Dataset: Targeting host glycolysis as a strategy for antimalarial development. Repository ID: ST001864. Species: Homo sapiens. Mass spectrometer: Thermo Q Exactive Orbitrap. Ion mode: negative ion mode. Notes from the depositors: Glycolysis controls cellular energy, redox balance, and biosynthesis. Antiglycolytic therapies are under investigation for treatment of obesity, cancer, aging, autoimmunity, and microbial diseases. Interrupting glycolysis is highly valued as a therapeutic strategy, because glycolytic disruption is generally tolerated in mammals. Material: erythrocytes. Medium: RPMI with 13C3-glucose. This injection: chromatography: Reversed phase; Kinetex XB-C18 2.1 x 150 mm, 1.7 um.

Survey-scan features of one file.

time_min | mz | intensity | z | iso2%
1.18 | 227.064 | 4.4e5 | - | -
1.18 | 74.023 | 4.1e5 | - | -
1.18 | 298.911 | 4.1e5 | - | -
1.18 | 296.952 | 4.1e5 | - | -
1.18 | 328.059 | 4.0e5 | - | -
1.18 | 118.050 | 3.5e5 | - | -
1.18 | 230.923 | 3.3e5 | - | -
1.18 | 396.888 | 2.9e5 | - | -
1.18 | 365.139 | 2.8e5 | - | -
1.18 | 198.975 | 2.8e5 | - | -
1.18 | 288.882 | 2.8e5 | - | -
1.18 | 213.049 | 2.8e5 | - | -
1.18 | 129.018 | 2.7e5 | - | -
1.18 | 181.071 | 2.6e5 | - | -
1.18 | 314.924 | 2.6e5 | - | -
1.18 | 282.937 | 2.5e5 | - | -
1.18 | 386.859 | 2.5e5 | - | -
1.18 | 380.914 | 2.5e5 | - | -
1.18 | 200.933 | 2.4e5 | - | -
1.18 | 359.119 | 2.4e5 | - | -
1.18 | 125.034 | 2.3e5 | - | -
1.18 | 330.898 | 2.3e5 | - | -
1.18 | 159.029 | 2.3e5 | - | -
1.18 | 130.050 | 2.2e5 | - | -
1.18 | 187.001 | 2.2e5 | - | -
1.18 | 290.879 | 2.1e5 | - | -
1.18 | 388.856 | 2.0e5 | - | -
1.18 | 243.039 | 1.9e5 | - | -
1.18 | 372.882 | 1.8e5 | - | -
1.18 | 328.135 | 1.7e5 | - | -
1.18 | 174.087 | 1.5e5 | - | -
1.18 | 298.950 | 1.5e5 | - | -
1.18 | 216.946 | 1.4e5 | - | -
1.18 | 186.037 | 1.4e5 | - | -
1.18 | 398.885 | 1.4e5 | - | -
1.18 | 229.023 | 1.4e5 | - | -
1.18 | 216.907 | 1.4e5 | - | -
1.18 | 468.862 | 1.3e5 | - | -
1.18 | 194.988 | 1.3e5 | - | -
1.18 | 364.940 | 1.3e5 | - | -
1.18 | 382.911 | 1.1e5 | - | -
1.18 | 323.038 | 1.1e5 | - | -
1.18 | 134.035 | 1.1e5 | - | -
1.18 | 486.833 | 1.0e5 | - | -
1.18 | 402.833 | 9.6e4 | - | -
1.18 | 316.882 | 9.4e4 | - | -
1.18 | 307.065 | 8.6e4 | - | -
1.18 | 275.054 | 6.7e4 | - | -
1.19 | 237.091 | 9.4e7 | 1 | 4
1.19 | 182.065 | 1.2e7 | 1 | 1
1.19 | 179.055 | 1.1e7 | 1 | -
1.19 | 335.068 | 6.6e6 | 1 | -
1.19 | 319.094 | 4.8e6 | 1 | -
1.19 | 71.012 | 2.3e6 | 1 | -
1.19 | 321.053 | 2.3e6 | - | -
1.19 | 87.007 | 2.3e6 | - | -
1.19 | 242.087 | 2.1e6 | 1 | -
1.19 | 119.034 | 1.7e6 | - | -
1.19 | 113.023 | 1.5e6 | - | -
1.19 | 116.033 | 1.4e6 | - | -
1.19 | 120.037 | 1.3e6 | - | -
1.19 | 79.956 | 1.1e6 | - | -
1.19 | 143.034 | 9.3e5 | - | -
1.19 | 74.022 | 9.1e5 | - | -
1.19 | 417.072 | 8.7e5 | 1 | -
1.19 | 420.165 | 6.4e5 | - | -
1.19 | 417.155 | 6.1e5 | - | -
1.19 | 515.048 | 6.0e5 | - | -
1.19 | 340.064 | 5.7e5 | - | -
1.19 | 238.089 | 5.6e5 | - | -
1.19 | 433.045 | 5.4e5 | - | -
1.19 | 131.034 | 4.7e5 | - | -
1.19 | 253.086 | 4.5e5 | - | -
1.19 | 403.056 | 3.9e5 | - | -
1.19 | 122.044 | 3.9e5 | - | -
1.19 | 531.022 | 3.6e5 | - | -
1.19 | 324.090 | 3.5e5 | - | -
1.19 | 499.075 | 3.5e5 | - | -
1.19 | 61.019 | 3.4e5 | - | -
1.19 | 90.017 | 3.4e5 | - | -
1.19 | 321.080 | 3.2e5 | - | -
1.19 | 149.044 | 3.1e5 | - | -
1.19 | 79.955 | 3.1e5 | - | -
1.19 | 409.001 | 3.0e5 | - | -
1.19 | 151.051 | 2.1e5 | - | -
1.19 | 485.059 | 1.9e5 | - | -
1.19 | 115.030 | 1.8e5 | - | -
1.19 | 156.026 | 1.7e5 | - | -
1.19 | 599.009 | 1.3e5 | - | -
1.19 | 203.994 | 1.3e5 | - | -
1.19 | 110.035 | 1.3e5 | - | -
1.19 | 326.049 | 1.2e5 | - | -
1.19 | 583.036 | 1.2e5 | - | -
1.19 | 188.020 | 1.2e5 | - | -
1.19 | 152.054 | 1.1e5 | - | -
1.19 | 280.043 | 9.7e4 | - | -
1.19 | 435.031 | 8.9e4 | - | -
1.20 | 88.039 | 1.7e6 | - | -
1.20 | 114.055 | 1.4e6 | - | -
1.20 | 212.065 | 4.6e5 | - | -
